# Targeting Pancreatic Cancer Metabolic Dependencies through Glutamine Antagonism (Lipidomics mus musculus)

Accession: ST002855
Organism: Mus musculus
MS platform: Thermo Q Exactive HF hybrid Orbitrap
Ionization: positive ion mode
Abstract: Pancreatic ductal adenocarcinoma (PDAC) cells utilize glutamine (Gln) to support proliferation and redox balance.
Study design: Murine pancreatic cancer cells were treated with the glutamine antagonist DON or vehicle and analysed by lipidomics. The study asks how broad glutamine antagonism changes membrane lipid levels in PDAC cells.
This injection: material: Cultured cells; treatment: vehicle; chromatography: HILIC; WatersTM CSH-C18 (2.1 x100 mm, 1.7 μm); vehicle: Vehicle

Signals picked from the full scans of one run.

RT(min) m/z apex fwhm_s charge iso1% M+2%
1.26 492.9218 3.5e4 5 - - -
1.26 710.9831 3.3e4 5 - - -
1.26 437.1524 3.3e4 5 - - -
1.26 457.2705 3.1e4 12 - - -
1.26 588.9407 3.0e4 5 - - -
1.26 628.9807 2.9e4 6 - - -
1.26 560.0294 2.9e4 5 - - -
1.26 738.9322 2.8e4 6 - - -
1.26 574.9249 2.8e4 6 - - -
1.26 453.1670 2.8e4 12 - - -
1.26 560.9482 2.0e4 10 - - -
1.26 437.0495 1.9e4 6 - - -
1.26 413.2664 1.6e4 9 - - -
1.26 457.3498 1.6e4 12 - - -
1.28 472.9609 2.0e5 5 - - -
1.28 554.9640 1.9e5 5 - - -
1.28 420.9473 1.9e5 5 - - -
1.28 911.0082 1.9e5 5 - - -
1.28 978.9955 1.8e5 5 - - -
1.28 844.9787 1.8e5 5 - - -
1.28 572.0659 1.8e5 5 - - -
1.28 546.9559 1.7e5 5 - - -
1.28 532.9403 1.7e5 6 - - -
1.28 399.1782 1.7e5 13 1 23 -
1.28 816.9476 1.6e5 6 - - -
1.28 964.9798 1.6e5 5 - - -
1.28 425.2147 1.6e5 8 1 21 -
1.28 450.9369 1.5e5 5 - - -
1.28 352.9598 1.5e5 5 - - -
1.28 898.9503 1.5e5 5 - - -
1.28 776.9915 1.5e5 5 - - -
1.28 912.9662 1.5e5 5 - - -
1.28 382.9494 1.3e5 5 - - -
1.28 734.9446 1.3e5 6 - - -
1.28 375.2144 1.3e5 8 1 28 -
1.28 652.9414 1.2e5 6 - - -
1.28 786.9577 1.2e5 5 - - -
1.28 868.9608 1.1e5 5 - - -
1.28 950.9643 1.1e5 5 - - -
1.28 441.2977 1.0e5 8 - - -
1.28 614.9436 1.0e5 6 - - -
1.28 926.9816 9.3e4 5 - - -
1.28 356.0458 9.3e4 5 - - -
1.28 994.9678 9.0e4 4 - - -
1.28 628.9590 8.8e4 4 - - -
1.28 518.9245 8.7e4 5 - - -
1.28 682.9308 8.3e4 5 - - -
1.28 696.9469 8.1e4 6 - - -
1.28 570.9381 7.9e4 6 - - -
1.28 802.9317 7.3e4 5 - - -
1.28 710.9625 6.9e4 5 - - -
1.28 764.9340 6.9e4 5 - - -
1.28 1046.9832 6.9e4 4 - - -
1.28 884.9346 6.8e4 6 - - -
1.28 966.9378 6.7e4 5 - - -
1.28 914.9240 6.5e4 4 - - -
1.28 832.9216 6.4e4 5 - - -
1.28 488.9350 6.3e4 6 - - -
1.28 846.9376 6.3e4 4 - - -
1.28 704.9548 6.2e4 5 - - -
1.28 778.9501 6.1e4 5 - - -
1.28 600.9276 6.0e4 6 - - -
1.28 411.1629 5.7e4 9 - - -
1.28 355.1492 5.0e4 8 - - -
1.28 622.9524 4.9e4 6 - - -
1.28 390.9577 4.9e4 5 - - -
1.28 456.0592 4.9e4 5 - - -
1.28 520.0524 4.9e4 5 - - -
1.28 427.1368 4.8e4 9 - - -
1.28 1010.9427 4.5e4 4 - - -
1.28 436.9213 4.4e4 5 - - -
1.28 405.1862 4.3e4 6 - - -
1.28 936.9491 4.3e4 5 - - -
1.28 750.9183 4.2e4 5 - - -
1.28 393.2976 4.0e4 8 - - -
1.28 457.2776 3.9e4 9 - - -
1.28 928.9390 3.9e4 4 - - -
1.28 872.9482 3.8e4 5 - - -
1.28 860.9528 3.5e4 5 - - -
1.28 473.2513 3.1e4 6 - - -
1.28 508.9910 3.0e4 8 - - -
1.28 548.9159 2.9e4 8 - - -
1.28 540.9483 2.8e4 5 - - -
1.28 397.1598 2.8e4 5 - - -
1.28 504.9087 2.7e4 5 - - -
1.28 410.9299 2.7e4 9 - - -
1.28 367.2245 2.6e4 9 - - -
1.28 361.1258 2.4e4 6 - - -
1.28 858.9306 2.3e4 6 - - -
1.28 696.9678 2.0e4 6 - - -
1.28 437.3029 1.9e4 9 - - -
1.31 980.9532 7.9e4 5 - - -
1.31 441.1889 7.4e4 10 - - -
1.31 441.2616 5.8e4 9 - - -
1.31 720.9287 4.6e4 5 - - -
1.31 1048.9417 3.4e4 5 - - -
1.31 870.9189 3.0e4 5 - - -
1.31 952.9234 2.7e4 5 - - -
1.31 772.9427 2.4e4 6 - - -
1.31 405.2460 1.4e4 10 - - -
1.33 427.0683 1.6e4 12 - - -
1.35 365.1937 1.7e5 5 - - -
1.37 451.1312 2.6e4 8 1 29 -
1.37 468.3900 2.3e4 8 1 32 -
1.39 485.3590 6.7e4 9 1 29 -
1.39 501.0868 5.5e4 12 1 33 28
1.39 463.1307 3.1e4 4 - - -
1.39 445.1211 2.0e4 7 - - -
1.39 362.3054 1.9e4 8 - - -
1.42 432.1036 2.9e4 9 1 22 -
1.42 424.3635 2.6e4 10 - - -
1.42 485.1129 2.4e4 8 - - -
1.42 444.3016 1.9e4 7 - - -
1.42 367.2693 1.7e4 8 - - -
1.42 538.1455 1.4e4 9 - - -
1.44 364.1908 3.2e4 12 - - -
1.44 442.3381 2.2e4 8 1 23 -
1.44 374.0371 2.1e4 13 - - -
1.44 352.0552 2.0e4 16 - - -
1.44 534.3279 1.5e4 69 - - -
1.46 398.2595 1.1e5 8 1 30 -
1.46 406.2016 9.0e4 8 1 34 -
1.46 512.2436 2.1e4 9 1 37 -
1.46 394.1475 2.1e4 9 - - -
1.46 355.1742 1.9e4 8 - - -
1.48 425.1363 1.1e5 10 1 22 -
1.48 445.2341 8.8e4 8 1 28 -
1.48 500.3798 2.1e4 7 - - -
1.48 350.3330 1.4e4 9 - - -
1.50 387.1804 1.2e5 9 1 25 -
1.50 370.0525 1.7e4 22 - - -
1.53 393.2861 1.7e5 8 1 23 -
1.53 409.1624 8.6e4 10 1 23 -
1.53 434.3128 1.9e4 10 - - -
1.53 390.3369 1.7e4 9 1 32 -
1.53 449.3490 1.7e4 8 - - -
1.53 558.4216 1.6e4 7 1 31 -
1.53 412.2750 1.5e4 8 - - -
1.55 463.0810 2.3e4 8 - - -
1.55 428.1095 2.1e4 8 - - -
1.55 399.2283 1.5e4 12 - - -
1.55 485.0628 1.4e4 8 - - -
1.55 514.3589 1.4e4 7 - - -
1.57 388.2749 2.7e4 7 1 25 -
1.57 401.0902 1.5e4 8 - - -
1.59 359.2118 5.2e4 8 1 21 -
1.59 599.3910 3.9e4 9 1 33 -
1.59 356.0759 1.6e4 39 - - -
1.59 658.5108 1.4e4 12 - - -
1.61 384.7721 1.6e4 10 2 66 -
1.61 408.1408 1.4e4 9 - - -
1.63 466.3219 7.4e4 9 1 39 -
1.63 492.2637 3.5e4 37 - - -
1.63 385.9877 1.8e4 7 - - -
1.63 614.4843 1.7e4 10 - - -
1.63 362.1599 1.6e4 8 - - -
1.63 387.1739 1.6e4 14 - - -
1.63 654.3327 1.4e4 5 - - -
1.66 464.3584 2.6e4 5 - - -
1.66 363.3102 1.4e4 20 - - -
1.68 442.1252 5.1e4 10 1 18 -
1.68 373.1212 3.0e4 9 1 17 -
1.68 398.1739 2.6e4 9 - - -
1.68 691.3056 2.5e4 8 1 44 -
1.68 387.1932 2.2e4 8 - - -
1.68 378.0581 1.9e4 16 - - -
1.68 521.1539 1.7e4 8 - - -
1.70 491.2603 1.5e5 37 - - -
1.70 477.0969 6.4e4 10 1 20 9
1.70 439.1506 4.4e4 9 1 26 -
1.70 499.0787 3.4e4 9 1 52 -
1.70 415.1060 3.3e4 10 - - -
1.70 570.4580 2.3e4 12 1 29 -
1.70 419.2758 1.7e4 34 - - -
1.70 571.3800 1.5e4 9 - - -
1.70 397.1400 1.4e4 12 - - -
1.70 669.3242 1.4e4 7 - - -
1.72 388.2385 1.7e4 10 1 29 -
1.74 526.4319 2.8e4 12 - - -
1.74 457.1277 1.6e4 9 - - -
1.74 361.2738 1.4e4 9 - - -
1.76 555.8901 5.8e4 16 - - -
1.76 597.9372 4.1e4 12 1 19 -
1.76 535.8841 2.8e4 12 - - -
1.76 537.9159 1.7e4 7 - - -
1.81 493.3487 4.4e4 9 1 25 -
1.81 457.2774 3.4e4 9 - - -
1.81 356.2912 1.5e4 125 - - -
1.83 482.4055 3.5e4 12 1 25 -
1.83 360.3110 2.0e4 125 - - -
1.85 453.1658 5.1e4 10 1 18 -
1.85 513.0945 3.7e4 10 1 55 14
1.85 412.1897 3.0e4 10 1 23 -
1.85 387.1368 2.5e4 10 1 33 -
1.85 535.1694 1.8e4 8 - - -
1.85 491.1220 1.5e4 10 1 22 -
1.87 461.3586 1.4e5 5 1 26 -
1.87 384.2436 1.1e5 9 1 30 -
1.87 425.2877 1.1e5 5 1 18 -
1.87 403.3057 7.9e4 5 1 20 -
1.87 491.1125 6.4e4 10 1 25 10
1.87 456.1402 6.1e4 12 1 18 -
1.87 719.3371 3.9e4 8 1 44 -
1.87 429.1219 3.7e4 10 1 28 42
1.87 697.3553 1.9e4 8 1 34 -
1.87 411.1558 1.6e4 9 - - -
1.87 428.2495 1.5e4 125 1 28 -
1.87 598.0720 1.5e4 10 1 41 -
1.89 438.3794 3.0e4 12 1 38 -
1.92 351.1942 4.4e4 14 1 18 -
1.92 446.3172 2.0e4 7 1 28 -
1.92 461.2857 1.4e4 25 - - -
1.94 375.2432 2.8e4 8 1 32 -
1.94 633.3960 2.5e4 8 1 39 -
1.96 388.2823 2.6e4 9 1 26 -
1.96 384.2533 2.1e4 8 - - -
1.96 504.3241 1.4e4 8 1 50 -
1.98 355.2169 1.9e5 8 1 29 -
1.98 429.2905 5.2e4 13 1 26 48
1.98 363.2895 1.8e4 9 - - -
1.98 394.3532 1.5e4 12 - - -
2.02 430.2859 8.1e4 8 1 31 5
2.05 653.5989 1.7e5 6 1 47 12
2.05 599.3199 4.8e4 13 1 33 -
2.05 643.2839 2.5e4 13 1 33 -
2.05 711.6405 2.4e4 5 - - -
2.05 767.5762 2.0e4 8 1 53 -
2.05 691.6258 1.8e4 5 - - -
2.07 468.3088 5.4e4 9 1 24 -
2.07 947.8008 4.5e4 6 1 69 21
2.07 467.1815 3.9e4 12 1 20 -
2.07 524.2987 2.6e4 10 1 28 -
2.07 555.2934 1.5e4 6 - - -
2.09 470.1562 5.6e4 12 - - -
2.09 505.1280 4.9e4 10 1 22 -
2.09 621.3018 4.6e4 13 1 30 -
2.09 443.1376 3.1e4 12 1 25 26
2.09 527.1102 2.9e4 10 - - -
2.09 426.2052 1.7e4 9 - - -
2.09 528.1146 1.7e4 12 - - -
2.09 747.3685 1.6e4 8 1 40 -
2.09 363.1964 1.6e4 13 1 34 -
2.11 535.8840 4.5e4 8 1 11 -
2.11 399.2509 3.0e4 8 1 26 -
2.11 401.1525 1.9e4 10 - - -
2.13 384.2535 5.5e4 8 1 30 -
2.13 581.3090 4.8e4 12 1 25 -
2.13 353.2301 1.6e4 9 - - -
2.13 382.3431 1.4e4 8 - - -
2.15 365.2098 1.6e4 14 - - -
2.15 359.2118 1.6e4 7 - - -
2.17 405.2903 1.6e5 8 1 30 5
2.17 494.3245 9.7e4 10 1 26 5
2.17 554.9060 3.2e4 8 - - -
2.17 702.5007 1.4e4 9 1 45 -
2.22 411.0940 3.9e4 11 1 18 19
2.22 658.4747 3.4e4 8 1 32 -
2.22 492.2638 2.2e4 29 - - -
2.22 358.3105 1.6e4 11 1 32 -
2.22 516.3068 1.6e4 10 - - -
2.22 435.3684 1.4e4 57 1 27 -
2.24 359.9881 5.6e4 8 1 13 58
2.24 358.9801 4.7e4 8 - - -
2.24 360.9784 2.1e4 11 - - -
2.26 614.4484 4.3e4 8 1 33 -
2.26 489.2278 1.6e4 9 - - -
2.26 547.2809 1.5e4 7 - - -
2.28 570.4219 5.7e4 8 1 27 -
2.28 376.3576 3.5e4 8 1 33 -
2.28 473.2651 2.2e4 28 - - -
2.28 466.2352 1.6e4 12 1 35 -
2.33 526.3957 4.6e4 9 1 27 -
2.33 454.3289 3.0e4 11 1 21 -
2.33 540.4478 1.6e4 13 - - -
2.37 380.2563 9.2e4 30 1 21 -
2.37 380.3314 3.3e4 8 1 23 -
2.37 482.3693 2.6e4 9 1 29 -
2.37 402.2383 2.6e4 24 - - -
2.37 482.3248 1.5e4 9 - - -
2.37 419.2757 1.5e4 28 - - -
2.37 634.4537 1.4e4 12 1 30 -
2.39 590.4270 1.5e4 12 1 37 -
2.41 555.8902 9.6e4 7 1 15 -
2.41 597.9373 8.4e4 5 1 21 -
2.41 578.9062 7.0e4 5 1 20 -
2.41 535.8842 6.5e4 5 - - -
2.41 554.9065 1.9e4 5 - - -
2.41 585.3405 1.9e4 9 1 42 -
2.41 553.8950 1.7e4 5 - - -
2.41 470.3171 1.6e4 7 1 23 -
2.41 496.4214 1.5e4 14 1 35 -
2.44 355.3028 5.0e4 9 1 21 -
2.44 425.2878 2.0e4 24 1 28 -
2.44 424.2203 1.7e4 25 1 21 -
2.46 480.3452 2.3e4 9 1 31 -
2.46 546.4007 1.6e4 12 1 32 -
2.50 374.3419 5.4e4 8 1 26 -
2.50 430.2858 2.8e4 7 1 43 -
2.50 512.2195 1.9e4 7 - - -
2.52 554.1765 7.1e4 6 1 45 24
2.52 376.3575 2.9e4 8 1 38 -
2.52 461.3586 2.5e4 26 1 30 -
2.52 452.3946 1.6e4 8 - - -
2.55 360.3261 1.0e5 14 1 29 4
2.55 445.3218 2.8e4 8 1 31 -
2.55 436.3901 2.8e4 6 1 28 -
2.55 355.0700 2.2e4 9 1 23 -
2.55 400.3189 1.4e4 13 1 32 -
2.59 555.8900 1.2e5 5 1 17 -
2.59 597.9371 7.2e4 5 - - -
2.59 578.9060 6.9e4 5 - - -
2.59 535.8841 5.7e4 5 - - -
2.59 553.8949 2.2e4 5 - - -
2.59 576.9110 1.4e4 9 - - -
2.59 595.9426 1.4e4 8 - - -
2.61 767.7030 1.7e5 6 1 54 15
2.61 382.2718 1.1e5 29 1 25 -
2.61 747.6880 3.9e4 6 1 50 15
2.61 404.2538 2.8e4 23 1 19 -
2.61 399.2507 2.7e4 10 1 35 -
2.61 426.2359 1.8e4 26 - - -
2.63 823.6386 2.1e4 9 1 69 21
2.65 352.2636 2.0e4 8 - - -
2.70 528.3377 8.0e4 9 1 39 7
2.70 468.3451 1.5e4 9 - - -
2.72 518.3222 8.8e4 9 1 25 -
2.72 583.3247 3.8e4 9 1 36 -
2.72 376.3575 3.3e4 9 - - -
2.72 601.3357 2.5e4 9 1 32 -
2.72 623.3175 2.3e4 9 1 34 -
2.72 429.2615 2.2e4 8 1 42 -
2.72 407.2793 1.9e4 8 - - -
2.72 645.2997 1.8e4 8 - - -
2.74 600.4688 1.8e4 9 1 32 -
2.74 526.3145 1.7e4 8 - - -
2.78 409.2925 1.4e4 8 - - -
2.81 358.3469 1.7e5 12 1 26 4
2.81 556.4424 2.2e4 10 1 35 -
2.83 551.3817 1.7e5 9 1 26 5
2.83 636.3596 2.7e4 10 1 19 -
2.83 354.2430 2.0e4 7 1 29 -
2.83 485.1128 2.0e4 14 - - -
2.83 445.1207 1.8e4 16 1 30 -
2.85 528.3937 7.1e4 8 - - -
2.85 544.3378 4.8e4 10 1 30 -
2.85 512.4161 3.3e4 9 1 30 -
2.85 463.1306 2.6e4 11 1 27 21
2.85 454.2927 2.3e4 9 1 27 -
2.85 496.1879 1.4e4 7 - - -
2.87 353.2664 2.0e4 9 - - -
2.87 578.4109 1.6e4 11 1 35 -
2.89 468.3898 4.7e4 8 1 28 -
2.89 375.2507 2.3e4 11 1 24 -
2.89 429.2616 2.2e4 8 - - -
2.91 480.3376 5.2e4 7 1 37 -
2.94 377.3265 1.4e4 31 1 28 -
2.96 425.2665 6.3e4 9 1 29 -
2.96 424.3635 5.2e4 9 1 26 -
2.96 376.3187 2.6e4 9 - - -
2.96 403.2847 2.0e4 9 - - -
2.96 642.4795 1.7e4 8 1 34 -
2.96 487.3525 1.4e4 9 1 23 -
2.96 446.2190 1.4e4 7 - - -
2.98 480.3089 5.5e4 8 1 26 -
2.98 407.3370 1.4e4 7 - - -
2.98 502.2908 1.4e4 9 - - -
3.02 480.3452 9.1e4 8 1 31 -
3.02 371.2483 6.2e4 7 1 26 -
3.02 363.3105 4.7e4 8 1 21 -
3.02 380.3372 3.1e4 8 - - -
3.02 488.3163 2.2e4 9 1 31 -
3.02 598.4530 2.0e4 7 1 32 -
3.05 492.2637 2.1e4 44 - - -
3.05 474.3946 1.4e4 7 - - -
3.07 351.2507 4.9e4 16 1 19 -
3.07 355.2824 1.8e4 9 - - -
3.07 354.2431 1.8e4 8 1 38 -
3.09 654.3328 1.8e5 8 1 37 7
3.09 695.3592 5.7e4 8 1 45 10
3.09 724.4109 1.8e4 8 1 61 -
3.09 659.2880 1.6e4 8 - - -
3.09 554.4267 1.6e4 8 - - -
3.11 637.3061 1.0e5 8 1 35 9
3.11 738.4266 1.7e4 8 1 37 -
3.13 379.2843 9.2e4 8 1 26 -
3.13 504.3428 8.4e4 8 1 28 -
3.13 408.3625 5.4e4 8 1 29 -
3.13 506.3608 3.6e4 9 1 23 -
3.13 417.2404 3.2e4 8 - - -
3.16 510.3556 2.6e4 9 1 37 -
3.18 376.3574 3.8e4 8 1 25 -
3.18 554.1763 1.5e4 31 - - -
3.20 461.3585 1.9e5 8 1 23 5
3.20 387.2795 1.9e5 8 1 30 4
3.20 425.2874 1.2e5 8 1 24 31
3.20 403.3055 1.2e5 8 1 21 -
3.20 438.2981 7.9e4 8 1 24 -
3.20 371.2482 4.7e4 8 1 34 -
3.20 446.3169 2.5e4 5 1 27 -
3.20 490.4103 2.4e4 6 - - -
